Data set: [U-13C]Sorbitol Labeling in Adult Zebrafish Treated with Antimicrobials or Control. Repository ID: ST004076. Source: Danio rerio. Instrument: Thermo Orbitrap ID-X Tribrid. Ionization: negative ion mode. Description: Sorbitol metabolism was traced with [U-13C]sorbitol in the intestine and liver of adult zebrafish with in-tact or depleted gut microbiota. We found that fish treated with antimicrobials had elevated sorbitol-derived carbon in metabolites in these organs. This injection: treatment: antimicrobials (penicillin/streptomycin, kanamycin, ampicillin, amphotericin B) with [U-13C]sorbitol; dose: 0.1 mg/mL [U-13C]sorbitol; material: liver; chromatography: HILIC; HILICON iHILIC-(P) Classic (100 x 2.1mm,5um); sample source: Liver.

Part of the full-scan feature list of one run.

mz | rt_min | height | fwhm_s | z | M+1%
121.031 | 12.60 | 4.2e3 | 8 | - | -
103.956 | 12.60 | 3.4e3 | 14 | - | -
223.020 | 12.61 | 1.0e4 | 62 | - | -
116.035 | 12.61 | 3.3e3 | 59 | - | -
174.961 | 12.61 | 2.9e3 | 19 | - | -
125.900 | 12.62 | 3.5e4 | 11 | - | -
106.041 | 12.63 | 2.8e3 | 9 | - | -
156.998 | 12.63 | 2.6e3 | 16 | - | -
159.066 | 12.63 | 2.6e3 | 17 | - | -
341.026 | 12.65 | 2.4e3 | 10 | - | -
82.041 | 12.67 | 5.1e3 | 4 | - | -
181.010 | 12.67 | 2.8e3 | 5 | - | -
99.007 | 12.68 | 4.1e4 | 3 | - | -
125.900 | 12.68 | 3.6e4 | 5 | - | -
143.021 | 12.68 | 8.2e3 | 70 | - | -
73.030 | 12.69 | 3.3e4 | 13 | - | -
156.946 | 12.69 | 1.7e4 | 16 | - | -
147.030 | 12.69 | 4.7e3 | 44 | - | -
87.003 | 12.69 | 2.9e3 | 42 | - | -
99.006 | 12.70 | 4.7e4 | 36 | - | -
565.048 | 12.70 | 3.2e4 | 10 | 1 | 19
116.928 | 12.70 | 4.7e3 | 51 | - | -
425.081 | 12.70 | 3.3e3 | 8 | 1 | 22
95.025 | 12.70 | 2.9e3 | 37 | - | -
157.050 | 12.70 | 2.5e3 | 30 | - | -
112.999 | 12.71 | 7.5e3 | 3 | - | -
88.004 | 12.71 | 3.1e3 | 3 | - | -
174.960 | 12.71 | 2.9e3 | 13 | - | -
141.020 | 12.72 | 2.2e4 | 42 | - | -
143.071 | 12.72 | 4.3e3 | 68 | - | -
587.030 | 12.72 | 4.3e3 | 9 | 1 | 27
76.970 | 12.73 | 2.4e3 | 11 | - | -
98.025 | 12.74 | 3.1e3 | 8 | - | -
110.025 | 12.74 | 2.4e3 | 9 | - | -
73.029 | 12.76 | 3.0e4 | 16 | - | -
112.999 | 12.77 | 8.3e3 | 7 | - | -
174.985 | 12.78 | 3.7e3 | 54 | - | -
294.179 | 12.79 | 2.5e3 | 64 | - | -
125.900 | 12.80 | 3.9e4 | 7 | - | -
130.060 | 12.81 | 2.7e3 | 7 | - | -
119.947 | 12.81 | 2.5e3 | 13 | - | -
181.010 | 12.82 | 4.0e3 | 3 | - | -
328.984 | 12.82 | 3.0e3 | 30 | - | -
74.025 | 12.82 | 2.6e3 | 9 | - | -
87.009 | 12.84 | 3.8e3 | 4 | - | -
143.991 | 12.86 | 1.3e4 | 61 | - | -
131.035 | 12.87 | 6.2e3 | 47 | - | -
156.946 | 12.88 | 1.9e4 | 11 | - | -
76.970 | 12.89 | 3.6e3 | 21 | - | -
256.959 | 12.89 | 2.6e3 | 33 | - | -
125.900 | 12.90 | 4.3e4 | 4 | - | -
111.020 | 12.90 | 4.0e3 | 4 | - | -
243.009 | 12.91 | 9.5e3 | 129 | - | -
196.938 | 12.92 | 1.1e4 | 57 | - | -
256.236 | 12.92 | 4.2e3 | 67 | - | -
137.036 | 12.92 | 2.5e3 | 7 | - | -
141.012 | 12.93 | 2.3e3 | 5 | - | -
173.423 | 12.94 | 3.0e3 | 20 | - | -
174.961 | 12.94 | 2.9e3 | 28 | - | -
102.056 | 12.95 | 3.2e3 | 30 | - | -
125.900 | 12.96 | 4.3e4 | 4 | - | -
246.981 | 12.96 | 6.8e3 | 59 | - | -
121.039 | 12.96 | 4.3e3 | 37 | - | -
204.970 | 12.97 | 7.1e3 | 57 | - | -
286.973 | 12.97 | 4.4e3 | 59 | - | -
382.927 | 12.97 | 2.4e3 | 24 | - | -
78.959 | 12.98 | 1.4e4 | 3 | - | -
124.041 | 12.98 | 3.7e3 | 5 | - | -
174.960 | 12.98 | 3.3e3 | 32 | - | -
100.004 | 12.98 | 2.8e3 | 19 | - | -
99.020 | 12.99 | 3.3e3 | 4 | - | -
156.946 | 13.00 | 2.2e4 | 6 | - | -
278.941 | 13.00 | 7.4e3 | 30 | - | -
123.989 | 13.00 | 3.1e3 | 14 | - | -
300.923 | 13.00 | 3.0e3 | 29 | - | -
141.024 | 13.00 | 2.9e3 | 5 | - | -
120.038 | 13.01 | 2.4e4 | 25 | - | -
73.030 | 13.01 | 2.3e4 | 4 | - | -
127.015 | 13.01 | 7.4e3 | 129 | - | -
202.079 | 13.02 | 6.4e3 | 65 | - | -
402.995 | 13.03 | 1.8e4 | 8 | 1 | 12
181.009 | 13.03 | 8.2e3 | 60 | - | -
115.040 | 13.03 | 6.9e3 | 19 | 1 | 9
75.009 | 13.04 | 1.2e4 | 67 | - | -
68.996 | 13.05 | 5.2e4 | 48 | - | -
171.066 | 13.05 | 3.0e3 | 10 | - | -
141.012 | 13.06 | 3.6e3 | 7 | - | -
125.900 | 13.08 | 4.5e4 | 12 | - | -
83.025 | 13.08 | 2.8e4 | 69 | - | -
112.999 | 13.08 | 9.6e3 | 28 | - | -
143.035 | 13.08 | 5.5e3 | 28 | - | -
88.004 | 13.08 | 2.6e3 | 7 | - | -
87.009 | 13.09 | 1.1e4 | 81 | - | -
82.041 | 13.09 | 6.9e3 | 41 | - | -
116.072 | 13.10 | 1.2e4 | 59 | - | -
116.935 | 13.10 | 5.6e3 | 3 | - | -
101.981 | 13.10 | 2.8e3 | 35 | - | -
141.019 | 13.11 | 1.6e4 | 17 | - | -
259.022 | 13.12 | 1.7e4 | 7 | 1 | 7
78.959 | 13.12 | 1.4e4 | 8 | - | -
129.056 | 13.12 | 7.7e3 | 71 | - | -
121.031 | 13.12 | 5.9e3 | 11 | - | -
174.992 | 13.12 | 5.6e3 | 68 | - | -
123.989 | 13.12 | 2.9e3 | 11 | - | -
119.032 | 13.12 | 2.5e3 | 10 | - | -
130.087 | 13.13 | 2.4e4 | 70 | - | -
114.936 | 13.14 | 3.4e4 | 30 | - | -
99.020 | 13.14 | 3.9e3 | 5 | - | -
122.025 | 13.14 | 3.5e3 | 25 | - | -
116.934 | 13.15 | 1.1e4 | 14 | - | -
110.025 | 13.15 | 3.9e3 | 17 | - | -
116.929 | 13.15 | 3.2e3 | 15 | - | -
168.981 | 13.17 | 6.7e3 | 8 | - | -
142.996 | 13.17 | 4.5e3 | 67 | - | -
134.866 | 13.17 | 3.6e3 | 7 | - | -
116.072 | 13.18 | 9.7e3 | 13 | - | -
120.038 | 13.19 | 2.2e4 | 8 | 1 | 5
88.041 | 13.19 | 4.1e3 | 4 | - | -
76.970 | 13.19 | 3.4e3 | 14 | - | -
121.031 | 13.20 | 6.1e3 | 5 | - | -
196.940 | 13.20 | 3.3e3 | 4 | - | -
89.026 | 13.20 | 2.6e3 | 21 | - | -
145.970 | 13.22 | 2.6e3 | 36 | - | -
103.040 | 13.24 | 2.7e4 | 64 | - | -
262.955 | 13.24 | 3.1e3 | 8 | - | -
220.944 | 13.25 | 3.1e3 | 8 | - | -
88.004 | 13.25 | 2.5e3 | 3 | - | -
236.918 | 13.26 | 2.6e3 | 8 | - | -
162.940 | 13.27 | 3.6e3 | 8 | - | -
111.020 | 13.27 | 3.4e3 | 8 | - | -
125.900 | 13.28 | 4.0e4 | 5 | - | -
120.038 | 13.28 | 1.6e4 | 7 | - | -
121.031 | 13.28 | 5.4e3 | 5 | 1 | 11
223.021 | 13.28 | 2.3e3 | 4 | - | -
94.981 | 13.29 | 3.6e4 | 7 | - | -
158.995 | 13.29 | 6.9e3 | 5 | - | -
128.036 | 13.30 | 3.9e3 | 8 | - | -
160.949 | 13.30 | 3.2e3 | 5 | - | -
88.041 | 13.30 | 2.5e3 | 5 | - | -
141.022 | 13.31 | 6.0e3 | 11 | - | -
114.980 | 13.31 | 5.3e3 | 5 | - | -
159.965 | 13.31 | 2.7e3 | 7 | - | -
270.104 | 13.31 | 2.5e3 | 5 | - | -
236.861 | 13.31 | 2.3e3 | 8 | - | -
87.009 | 13.32 | 6.7e3 | 6 | - | -
283.266 | 13.32 | 3.3e3 | 7 | - | -
115.041 | 13.32 | 2.9e3 | 5 | - | -
278.929 | 13.33 | 3.4e3 | 8 | - | -
127.016 | 13.33 | 2.7e3 | 3 | - | -
78.959 | 13.34 | 1.4e4 | 7 | - | -
294.903 | 13.34 | 4.2e3 | 11 | - | -
238.996 | 13.35 | 4.6e3 | 10 | - | -
505.989 | 13.36 | 1.1e4 | 10 | 1 | 12
125.900 | 13.37 | 2.6e4 | 6 | - | -
294.960 | 13.37 | 3.0e3 | 7 | - | -
78.959 | 13.38 | 3.4e4 | 2 | - | -
112.988 | 13.40 | 6.6e3 | 10 | - | -
426.022 | 13.40 | 2.6e3 | 7 | - | -
156.996 | 13.41 | 5.1e4 | 2 | - | -
256.968 | 13.41 | 2.9e3 | 5 | - | -
116.072 | 13.41 | 2.9e3 | 5 | - | -
110.025 | 13.41 | 2.5e3 | 3 | - | -
159.965 | 13.41 | 2.5e3 | 3 | - | -
134.943 | 13.41 | 2.4e3 | 6 | - | -
217.005 | 13.41 | 1.6e4 | 4 | - | -
78.959 | 13.42 | 2.1e4 | 2 | - | -
201.027 | 13.42 | 8.3e3 | 3 | - | -
114.980 | 13.42 | 8.0e3 | 13 | - | -
348.846 | 13.42 | 4.6e3 | 8 | - | -
113.989 | 13.42 | 3.8e3 | 2 | - | -
248.889 | 13.42 | 2.6e3 | 5 | - | -
101.061 | 13.42 | 2.6e3 | 3 | - | -
233.155 | 13.43 | 3.9e3 | 2 | - | -
89.026 | 13.43 | 2.3e3 | 7 | - | -
173.423 | 13.44 | 1.1e4 | 1 | - | -
96.970 | 13.44 | 8.4e3 | 3 | - | -
214.910 | 13.44 | 4.7e4 | 9 | - | -
254.968 | 13.44 | 2.8e4 | 11 | - | -
256.947 | 13.44 | 2.5e4 | 16 | - | -
128.035 | 13.44 | 7.1e3 | 3 | - | -
202.079 | 13.44 | 6.0e3 | 17 | - | -
76.979 | 13.44 | 5.0e3 | 5 | - | -
274.934 | 13.44 | 4.4e3 | 4 | - | -
562.767 | 13.44 | 3.2e3 | 4 | - | -
122.025 | 13.44 | 2.8e3 | 6 | - | -
138.935 | 13.44 | 2.7e3 | 7 | - | -
142.975 | 13.45 | 1.3e4 | 15 | - | -
159.992 | 13.45 | 1.0e4 | 10 | - | -
390.875 | 13.45 | 1.0e4 | 5 | - | -
111.020 | 13.45 | 5.0e3 | 4 | - | -
506.844 | 13.45 | 3.3e3 | 6 | - | -
115.041 | 13.45 | 2.7e3 | 5 | - | -
135.030 | 13.45 | 2.4e3 | 9 | - | -
158.995 | 13.46 | 2.6e4 | 13 | - | -
408.867 | 13.46 | 2.4e4 | 8 | - | -
352.945 | 13.46 | 9.3e3 | 9 | - | -
214.916 | 13.46 | 8.2e3 | 10 | - | -
114.020 | 13.46 | 4.2e3 | 5 | - | -
82.042 | 13.46 | 2.7e3 | 4 | - | -
88.988 | 13.47 | 4.9e4 | 8 | - | -
464.789 | 13.47 | 1.7e4 | 7 | - | -
173.423 | 13.47 | 1.3e4 | 8 | - | -
114.937 | 13.47 | 1.2e4 | 6 | - | -
75.009 | 13.47 | 7.8e3 | 5 | - | -
171.103 | 13.47 | 4.8e3 | 5 | - | -
256.236 | 13.47 | 2.7e3 | 7 | - | -
129.019 | 13.47 | 2.4e3 | 10 | - | -
120.038 | 13.47 | 2.6e4 | 8 | 1 | 16
428.831 | 13.47 | 6.2e3 | 8 | - | -
466.787 | 13.47 | 4.1e3 | 5 | - | -
348.836 | 13.47 | 3.3e3 | 7 | - | -
410.847 | 13.47 | 3.0e3 | 8 | - | -
184.985 | 13.48 | 1.9e4 | 7 | - | -
564.841 | 13.48 | 1.0e4 | 8 | - | -
68.996 | 13.48 | 9.3e3 | 7 | - | -
308.900 | 13.48 | 8.7e3 | 10 | - | -
106.041 | 13.48 | 6.1e3 | 2 | - | -
290.890 | 13.48 | 6.1e3 | 9 | - | -
113.000 | 13.48 | 6.0e3 | 7 | - | -
602.797 | 13.48 | 6.0e3 | 5 | - | -
372.891 | 13.48 | 5.8e3 | 11 | - | -
128.010 | 13.48 | 4.5e3 | 8 | - | -
95.025 | 13.48 | 2.6e3 | 6 | - | -
213.916 | 13.49 | 7.7e3 | 8 | - | -
256.966 | 13.49 | 3.5e3 | 6 | - | -
255.971 | 13.49 | 2.5e3 | 4 | - | -
526.885 | 13.50 | 9.5e3 | 11 | - | -
274.931 | 13.50 | 8.1e3 | 6 | - | -
121.031 | 13.50 | 7.1e3 | 3 | - | -
238.996 | 13.50 | 5.7e3 | 3 | - | -
132.946 | 13.50 | 3.9e3 | 16 | - | -
149.945 | 13.50 | 3.1e3 | 5 | - | -
174.964 | 13.50 | 3.8e4 | 10 | - | -
174.948 | 13.50 | 3.6e4 | 2 | - | -
174.966 | 13.50 | 2.6e4 | 5 | - | -
156.997 | 13.50 | 1.4e4 | 7 | - | -
174.969 | 13.50 | 1.4e4 | 5 | - | -
201.027 | 13.50 | 1.1e4 | 9 | - | -
116.072 | 13.50 | 6.2e3 | 5 | - | -
157.950 | 13.50 | 5.6e3 | 5 | - | -
151.043 | 13.50 | 4.3e3 | 12 | - | -
156.954 | 13.50 | 4.3e3 | 15 | - | -
156.986 | 13.51 | 1.8e4 | 3 | - | -
175.030 | 13.51 | 9.5e3 | 11 | - | -
158.950 | 13.51 | 9.3e3 | 14 | - | -
354.924 | 13.51 | 5.6e3 | 6 | - | -
94.981 | 13.51 | 4.8e3 | 5 | - | -
157.054 | 13.51 | 4.1e3 | 11 | - | -
117.020 | 13.51 | 2.3e3 | 3 | - | -
174.974 | 13.52 | 9.2e3 | 6 | - | -
174.942 | 13.52 | 8.2e3 | 10 | - | -
174.937 | 13.52 | 8.2e3 | 7 | - | -
175.055 | 13.52 | 6.5e3 | 16 | - | -
296.914 | 13.52 | 6.3e3 | 11 | - | -
121.039 | 13.52 | 6.2e3 | 9 | - | -
101.025 | 13.52 | 3.8e3 | 5 | - | -
156.975 | 13.52 | 2.9e3 | 5 | - | -
248.889 | 13.52 | 2.7e3 | 4 | - | -
157.949 | 13.53 | 1.1e4 | 14 | - | -
173.424 | 13.53 | 9.4e3 | 5 | - | -
105.019 | 13.53 | 5.1e3 | 2 | - | -
75.009 | 13.53 | 5.0e3 | 2 | - | -
138.970 | 13.53 | 3.3e3 | 8 | - | -
156.955 | 13.53 | 2.4e3 | 5 | - | -
112.052 | 13.53 | 4.5e3 | 2 | - | -
283.266 | 13.53 | 4.5e3 | 5 | - | -
154.965 | 13.53 | 4.4e3 | 8 | - | -
174.991 | 13.53 | 3.7e3 | 7 | - | -
156.948 | 13.54 | 1.9e4 | 15 | - | -
310.881 | 13.54 | 9.3e3 | 7 | - | -
392.893 | 13.54 | 9.2e3 | 10 | - | -
174.915 | 13.54 | 8.2e3 | 6 | - | -
257.948 | 13.54 | 4.3e3 | 12 | - | -
174.876 | 13.54 | 4.3e3 | 12 | - | -
175.096 | 13.54 | 3.1e3 | 3 | - | -
135.045 | 13.54 | 2.6e3 | 12 | - | -
272.924 | 13.55 | 4.8e4 | 7 | - | -
98.956 | 13.55 | 1.2e4 | 5 | - | -
174.940 | 13.55 | 6.3e3 | 12 | - | -
171.103 | 13.55 | 5.3e3 | 3 | - | -
128.036 | 13.55 | 3.9e3 | 2 | - | -
76.980 | 13.55 | 3.6e3 | 5 | - | -
175.017 | 13.55 | 3.0e3 | 4 | - | -
332.862 | 13.55 | 2.9e3 | 5 | - | -
194.937 | 13.56 | 5.8e3 | 6 | - | -
174.931 | 13.56 | 5.2e3 | 11 | - | -
85.029 | 13.56 | 2.6e3 | 4 | - | -
103.040 | 13.57 | 5.6e3 | 2 | - | -
159.992 | 13.57 | 4.4e3 | 4 | - | -
79.957 | 13.57 | 4.2e3 | 8 | - | -
258.945 | 13.57 | 4.0e3 | 15 | - | -
113.989 | 13.57 | 3.2e3 | 9 | - | -
106.041 | 13.57 | 2.5e3 | 10 | - | -
75.009 | 13.57 | 9.5e3 | 11 | - | -
448.815 | 13.57 | 8.4e3 | 9 | - | -
174.998 | 13.57 | 6.7e3 | 4 | - | -
174.983 | 13.57 | 5.5e3 | 15 | - | -
174.977 | 13.57 | 5.4e3 | 7 | - | -
88.004 | 13.57 | 5.3e3 | 8 | - | -
121.031 | 13.57 | 5.0e3 | 6 | - | -
78.959 | 13.58 | 2.4e4 | 3 | - | -
174.999 | 13.58 | 7.5e3 | 11 | - | -
174.873 | 13.58 | 4.2e3 | 11 | - | -
114.020 | 13.58 | 3.4e3 | 5 | - | -
109.041 | 13.58 | 2.8e3 | 22 | - | -
410.859 | 13.59 | 1.9e4 | 13 | - | -
238.996 | 13.59 | 1.0e4 | 7 | - | -
98.956 | 13.59 | 8.1e3 | 3 | - | -
336.971 | 13.59 | 3.8e3 | 17 | - | -
143.107 | 13.59 | 3.2e3 | 13 | - | -
130.060 | 13.59 | 2.6e3 | 15 | - | -
68.996 | 13.60 | 7.8e3 | 5 | - | -
174.977 | 13.60 | 6.3e3 | 9 | - | -
127.015 | 13.60 | 6.2e3 | 13 | - | -
99.008 | 13.60 | 4.7e3 | 1 | - | -
116.035 | 13.60 | 2.6e3 | 21 | - | -
97.960 | 13.60 | 2.4e3 | 6 | - | -
142.997 | 13.60 | 2.3e3 | 4 | - | -
214.912 | 13.61 | 1.1e4 | 2 | - | -
178.963 | 13.61 | 7.2e3 | 5 | - | -
175.037 | 13.61 | 3.0e3 | 8 | - | -
123.989 | 13.61 | 2.4e3 | 4 | - | -
83.025 | 13.62 | 7.0e3 | 7 | - | -
376.919 | 13.62 | 6.7e3 | 8 | - | -
320.997 | 13.62 | 4.7e3 | 7 | - | -
100.004 | 13.62 | 2.6e3 | 19 | - | -
238.994 | 13.63 | 1.3e4 | 16 | - | -
127.002 | 13.63 | 7.8e3 | 3 | - | -
255.235 | 13.63 | 7.6e3 | 19 | - | -
432.841 | 13.63 | 7.4e3 | 9 | - | -
198.943 | 13.63 | 5.9e3 | 12 | - | -
175.031 | 13.63 | 5.2e3 | 2 | - | -
157.950 | 13.63 | 3.8e3 | 3 | - | -
293.178 | 13.63 | 3.6e3 | 4 | - | -
354.928 | 13.63 | 2.7e3 | 6 | - | -
111.021 | 13.63 | 2.5e3 | 5 | - | -
174.944 | 13.64 | 1.0e4 | 3 | - | -
178.963 | 13.64 | 7.2e3 | 4 | - | -
174.884 | 13.64 | 6.9e3 | 2 | - | -
294.906 | 13.64 | 6.7e3 | 7 | - | -
316.897 | 13.64 | 4.2e3 | 7 | - | -
174.937 | 13.64 | 4.1e3 | 5 | - | -
127.997 | 13.64 | 2.5e3 | 8 | - | -
102.056 | 13.64 | 2.4e3 | 8 | - | -
196.942 | 13.64 | 1.0e4 | 5 | - | -
117.020 | 13.64 | 5.4e3 | 4 | - | -
174.915 | 13.64 | 4.0e3 | 4 | - | -
278.986 | 13.64 | 3.8e3 | 5 | - | -
82.041 | 13.64 | 3.7e3 | 7 | - | -
232.915 | 13.64 | 2.8e3 | 5 | - | -
82.003 | 13.64 | 2.5e3 | 7 | - | -
256.949 | 13.65 | 1.1e4 | 6 | - | -
143.071 | 13.65 | 4.7e3 | 14 | - | -
283.266 | 13.65 | 4.4e3 | 5 | - | -
292.927 | 13.65 | 3.8e3 | 6 | - | -
115.041 | 13.65 | 3.4e3 | 8 | - | -
171.103 | 13.65 | 3.3e3 | 6 | - | -
157.087 | 13.65 | 3.0e3 | 6 | - | -
316.889 | 13.65 | 2.4e3 | 6 | - | -
94.981 | 13.66 | 6.6e3 | 5 | - | -
112.999 | 13.66 | 6.3e3 | 3 | - | -
75.009 | 13.66 | 4.1e3 | 3 | - | -
174.991 | 13.66 | 3.7e3 | 4 | - | -
126.031 | 13.66 | 3.2e3 | 3 | - | -
178.972 | 13.66 | 3.1e3 | 7 | - | -
151.043 | 13.66 | 3.0e3 | 2 | - | -
145.051 | 13.66 | 2.9e3 | 11 | - | -
142.996 | 13.67 | 7.8e3 | 11 | - | -
96.970 | 13.67 | 7.3e3 | 12 | - | -
87.009 | 13.67 | 6.9e3 | 5 | - | -
376.920 | 13.67 | 5.4e3 | 4 | - | -
101.025 | 13.67 | 4.7e3 | 6 | - | -
116.972 | 13.67 | 4.1e3 | 8 | - | -
132.869 | 13.67 | 3.8e3 | 5 | - | -
135.045 | 13.67 | 3.4e3 | 4 | - | -
103.957 | 13.67 | 2.7e3 | 10 | - | -
257.963 | 13.67 | 4.2e3 | 8 | - | -
514.844 | 13.67 | 2.4e3 | 6 | - | -
394.885 | 13.68 | 2.7e4 | 14 | - | -
360.945 | 13.68 | 1.1e4 | 9 | - | -
416.867 | 13.68 | 1.0e4 | 14 | - | -
300.924 | 13.68 | 6.2e3 | 9 | - | -
156.997 | 13.68 | 3.0e3 | 3 | - | -
214.912 | 13.68 | 2.6e3 | 2 | - | -
403.832 | 13.68 | 2.4e3 | 4 | - | -
174.952 | 13.69 | 4.6e4 | 2 | - | -
76.980 | 13.69 | 2.5e3 | 3 | - | -
338.951 | 13.69 | 2.4e3 | 10 | - | -
181.009 | 13.70 | 2.0e4 | 9 | - | -
127.001 | 13.70 | 1.2e4 | 11 | - | -
173.424 | 13.70 | 5.6e3 | 7 | - | -
121.032 | 13.70 | 3.6e3 | 7 | - | -
129.057 | 13.70 | 3.1e3 | 4 | - | -
263.015 | 13.70 | 2.7e3 | 6 | - | -
156.950 | 13.71 | 7.5e3 | 23 | - | -
305.023 | 13.71 | 7.5e3 | 10 | - | -
263.012 | 13.71 | 4.3e3 | 10 | - | -
141.028 | 13.71 | 3.7e3 | 12 | - | -
197.944 | 13.71 | 3.4e3 | 10 | - | -
141.071 | 13.71 | 3.2e3 | 8 | - | -
